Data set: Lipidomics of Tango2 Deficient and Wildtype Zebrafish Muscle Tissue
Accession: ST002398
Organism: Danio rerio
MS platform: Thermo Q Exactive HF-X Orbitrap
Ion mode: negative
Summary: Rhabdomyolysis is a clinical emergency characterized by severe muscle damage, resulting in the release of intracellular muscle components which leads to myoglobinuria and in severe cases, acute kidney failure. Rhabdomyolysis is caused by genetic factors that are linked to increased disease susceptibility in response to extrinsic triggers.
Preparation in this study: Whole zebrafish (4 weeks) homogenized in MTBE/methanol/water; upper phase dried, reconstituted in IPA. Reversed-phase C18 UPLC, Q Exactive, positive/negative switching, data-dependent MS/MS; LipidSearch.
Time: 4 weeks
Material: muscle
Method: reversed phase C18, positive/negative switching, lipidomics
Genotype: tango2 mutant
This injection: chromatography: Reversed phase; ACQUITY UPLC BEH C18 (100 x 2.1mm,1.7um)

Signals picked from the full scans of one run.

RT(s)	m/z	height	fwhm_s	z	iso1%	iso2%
13	863.5398	1.1e6	10	1	35	-
30	863.5312	1.2e6	17	-	-	-
33	862.6349	8.0e5	14	-	-	-
46	863.5094	9.3e5	9	-	-	-
59	862.6141	1.1e6	9	-	-	-
66	207.8368	2.6e6	7	-	-	-
66	205.8397	2.5e6	6	-	-	-
66	209.8338	8.8e5	7	-	-	-
67	201.8021	5.1e6	4	-	-	-
69	589.2606	1.8e6	4	-	-	-
69	237.0918	1.7e6	7	-	-	-
70	531.3013	1.1e8	8	1	29	5
70	529.2857	3.4e6	7	1	32	-
70	599.2896	2.7e6	7	1	33	-
70	267.0743	2.1e6	8	-	-	-
70	534.3009	1.4e6	10	-	-	-
70	481.2303	9.6e5	12	-	-	-
70	555.2671	8.0e5	10	-	-	-
72	333.1564	1.3e6	11	-	-	-
72	407.1936	1.3e6	14	-	-	-
72	465.2354	1.1e6	14	1	25	-
72	391.1988	1.1e6	14	-	-	-
72	539.2722	1.0e6	11	-	-	-
72	615.2630	1.0e6	5	-	-	-
72	419.1935	7.5e5	12	-	-	-
73	299.1505	9.3e5	15	-	-	-
73	389.1831	9.3e5	14	-	-	-
73	403.1984	8.5e5	12	-	-	-
73	537.2569	7.8e5	14	-	-	-
73	421.2094	7.7e5	11	-	-	-
73	345.1562	7.6e5	12	-	-	-
74	426.9689	1.8e6	7	-	-	-
74	649.1279	1.2e6	7	1	33	-
74	447.2249	1.2e6	15	-	-	-
74	228.1609	1.2e6	8	-	-	-
74	373.1881	1.1e6	12	1	30	-
74	209.0950	1.0e6	12	-	-	-
74	505.2672	9.9e5	15	-	-	-
74	415.2349	9.4e5	12	-	-	-
74	521.2619	9.3e5	14	-	-	-
